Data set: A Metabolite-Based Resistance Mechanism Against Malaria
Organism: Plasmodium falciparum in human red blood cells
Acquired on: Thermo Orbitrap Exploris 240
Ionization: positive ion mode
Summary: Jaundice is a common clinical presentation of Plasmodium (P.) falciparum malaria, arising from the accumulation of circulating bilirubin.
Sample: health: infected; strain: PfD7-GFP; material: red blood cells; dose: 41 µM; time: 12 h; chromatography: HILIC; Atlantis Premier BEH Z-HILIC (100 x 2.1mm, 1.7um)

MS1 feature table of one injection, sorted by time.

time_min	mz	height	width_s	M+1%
16.41	125.0707	5.0e4	15	-
16.42	759.4516	3.9e5	18	-
16.42	796.1570	1.3e5	37	-
16.42	849.1624	1.2e5	13	-
16.42	757.6016	1.1e5	14	-
16.42	891.5281	5.4e4	6	-
16.44	759.5022	4.5e5	5	-
16.44	796.7901	2.0e5	28	-
16.44	844.4403	2.0e5	11	-
16.44	802.6299	8.6e4	15	-
16.44	140.9955	5.8e4	45	-
16.44	352.2452	5.6e4	23	-
16.44	424.3626	5.0e4	10	-
16.44	129.1020	4.9e4	11	-
16.45	210.1095	8.7e4	50	-
16.45	839.7763	8.4e4	7	-
16.47	893.5876	1.6e5	18	-
16.47	896.7027	1.0e5	6	-
16.47	757.6514	9.3e4	17	-
16.47	758.9513	7.8e4	7	-
16.47	888.1727	7.3e4	8	-
16.47	848.2213	7.2e4	7	-
16.47	344.2273	6.2e4	47	-
16.47	368.2193	5.1e4	25	-
16.49	893.2940	3.2e5	37	-
16.49	757.1008	2.4e5	14	-
16.49	186.9806	2.2e5	277	-
16.49	894.0546	1.4e5	26	-
16.49	891.2356	1.2e5	41	-
16.49	842.1670	1.0e5	8	-
16.49	889.6450	9.9e4	13	-
16.49	758.4009	8.7e4	9	-
16.49	802.2062	8.2e4	17	-
16.49	723.0490	7.2e4	9	-
16.49	845.6632	6.3e4	14	-
16.49	894.8189	5.7e4	8	-
16.50	723.5261	1.3e5	11	-
16.50	889.8213	1.1e5	32	-
16.50	840.2219	1.0e5	9	-
16.50	721.4782	7.8e4	13	-
16.50	795.4727	7.3e4	6	-
16.50	890.1165	6.5e4	9	-
16.52	798.5254	2.4e5	5	-
16.52	721.2394	1.6e5	11	-
16.52	798.5787	1.5e5	33	-
16.52	800.1027	1.4e5	11	-
16.52	799.9446	1.4e5	5	-
16.52	721.2871	1.3e5	19	-
16.52	723.1444	1.0e5	6	-
16.52	780.0645	1.0e5	9	-
16.52	801.4191	8.6e4	9	-
16.52	847.1077	5.9e4	9	-
16.53	757.0500	1.7e5	7	-
16.53	844.6086	1.6e5	17	-
16.53	759.7522	1.4e5	11	-
16.53	847.1625	1.3e5	9	-
16.53	840.2773	1.2e5	26	-
16.53	799.9984	1.2e5	6	-
16.53	797.7893	1.1e5	20	-
16.53	796.7370	1.1e5	17	-
16.53	805.6332	1.1e5	9	-
16.53	846.8858	1.1e5	5	-
16.53	799.7877	8.1e4	14	-
16.53	894.6456	7.8e4	8	-
16.53	893.8786	7.1e4	9	-
16.55	723.4786	2.2e5	8	-
16.55	796.3147	1.6e5	19	-
16.55	843.3324	1.5e5	11	-
16.55	796.3676	1.3e5	7	-
16.55	843.1654	1.1e5	21	-
16.55	838.7762	9.3e4	18	-
16.55	794.7876	8.4e4	6	-
16.55	839.8299	7.2e4	11	-
16.55	794.1022	7.2e4	9	-
16.56	757.1509	2.3e5	6	-
16.56	844.1646	1.2e5	20	117
16.56	799.8402	1.1e5	6	-
16.56	894.5254	1.0e5	8	-
16.56	840.7207	1.0e5	15	-
16.56	896.2137	9.7e4	7	-
16.56	892.4692	9.7e4	11	-
16.56	838.1650	8.1e4	12	-
16.56	896.9354	7.1e4	6	-
16.56	838.3302	6.9e4	9	-
16.56	839.1090	6.9e4	9	-
16.56	845.4400	6.6e4	9	-
16.56	130.0860	6.6e4	48	-
16.56	438.3781	4.3e4	6	-
16.58	894.4094	1.2e5	32	-
16.58	888.2921	1.1e5	8	-
16.58	891.3517	1.0e5	11	-
16.58	759.8987	8.3e4	15	-
16.58	287.0803	6.7e4	48	-
16.58	889.0554	6.3e4	9	-
16.58	758.7508	6.3e4	14	-
16.58	794.2056	5.8e4	8	-
16.59	757.3010	4.1e5	11	-
16.59	844.8318	1.5e5	11	-
16.59	796.2093	1.2e5	45	-
16.59	846.3281	9.4e4	11	-
16.61	798.0520	1.3e5	15	-
16.61	800.0505	1.1e5	7	-
16.61	797.8409	6.4e4	8	-
16.62	797.4221	3.2e5	6	-
16.62	798.3676	1.9e5	24	-
16.62	760.6991	8.2e4	10	-
16.62	795.5781	7.7e4	7	-
16.62	892.5866	7.0e4	10	-
16.62	839.0540	6.9e4	7	-
16.62	149.9525	5.3e4	6	-
16.64	194.1172	3.1e5	45	-
16.64	842.8883	2.0e5	7	-
16.64	800.2092	1.4e5	10	-
16.64	802.5768	8.2e4	12	-
16.64	760.4502	7.0e4	8	-
16.64	192.9759	7.0e4	18	-
16.65	759.1509	1.5e5	12	-
16.65	894.1125	1.2e5	16	-
16.65	798.7902	8.6e4	5	-
16.67	758.4000	3.2e5	6	-
16.67	842.6102	2.9e5	14	-
16.67	798.1574	1.8e5	37	-
16.67	721.3831	1.4e5	13	-
16.67	894.5273	1.3e5	11	-
16.67	800.2609	1.2e5	25	-
16.67	845.2204	1.2e5	20	-
16.67	846.1647	7.6e4	5	206
16.67	203.0063	7.3e4	20	-
16.69	843.9980	4.0e5	7	54
16.69	760.5487	3.3e5	5	-
16.69	892.1157	2.9e5	13	-
16.69	798.2622	2.8e5	8	-
16.69	842.7768	2.5e5	19	-
16.69	844.9427	2.3e5	8	-
16.69	859.6650	2.3e5	14	-
16.69	801.6811	1.9e5	5	-
16.69	894.7015	1.7e5	6	-
16.69	801.6297	1.7e5	11	76
16.69	894.5868	1.5e5	11	-
16.69	844.7755	1.4e5	45	113
16.69	759.7015	1.3e5	14	-
16.69	846.2179	1.2e5	15	-
16.69	801.4709	1.2e5	7	-
16.69	889.9378	8.6e4	8	-
16.69	796.4723	8.4e4	16	-
16.70	337.9689	3.5e5	8	34
16.70	800.4202	3.1e5	5	-
16.70	842.3875	2.7e5	9	107
16.70	94.0448	2.6e5	9	-
16.70	891.9979	2.4e5	6	-
16.70	723.3345	2.2e5	9	-
16.70	309.9740	2.2e5	8	-
16.70	760.6493	2.1e5	15	-
16.70	801.7351	2.1e5	7	-
16.70	146.0296	2.0e5	9	-
16.70	800.5778	2.0e5	7	-
16.70	423.9543	2.0e5	8	-
16.70	798.4207	1.9e5	40	-
16.70	893.7628	1.7e5	11	62
16.70	859.4655	1.6e5	13	-
16.70	848.8842	1.4e5	10	55
16.70	846.6074	1.4e5	15	-
16.70	805.5795	1.2e5	13	-
16.70	844.2191	1.1e5	10	-
16.70	425.9512	1.1e5	7	-
16.70	842.2220	9.1e4	19	-
16.70	756.5983	9.1e4	8	-
16.70	203.2227	6.4e4	7	-
16.72	241.9993	4.8e5	7	19
16.72	800.3676	2.7e5	8	-
16.72	891.9386	2.6e5	11	-
16.72	798.2096	2.2e5	15	-
16.72	170.0463	2.1e5	9	-
16.72	842.3314	2.0e5	21	-
16.72	801.5247	2.0e5	7	-
16.72	800.6839	1.8e5	17	-
16.72	123.0401	1.8e5	8	-
16.72	849.1617	1.6e5	10	-
16.72	800.7356	1.5e5	13	-
16.72	355.9794	1.4e5	7	-
16.72	805.3122	1.3e5	6	-
16.72	82.5369	1.2e5	7	-
16.72	758.2494	1.2e5	8	-
16.72	781.4232	1.2e5	7	-
16.72	187.0561	1.2e5	6	-
16.72	861.7652	1.1e5	9	-
16.72	291.9760	1.1e5	17	-
16.72	861.8638	9.9e4	5	-
16.72	758.2997	9.5e4	19	-
16.72	760.8024	9.0e4	8	-
16.72	283.0258	7.9e4	4	-
16.72	852.6587	7.5e4	8	-
16.72	761.6955	7.2e4	7	-
16.72	537.9342	6.5e4	5	-
16.73	842.4427	3.2e5	11	-
16.73	192.0615	2.8e5	8	-
16.73	800.4730	2.3e5	8	-
16.73	761.7989	2.3e5	4	-
16.73	851.2709	1.8e5	5	-
16.73	781.6970	1.7e5	6	-
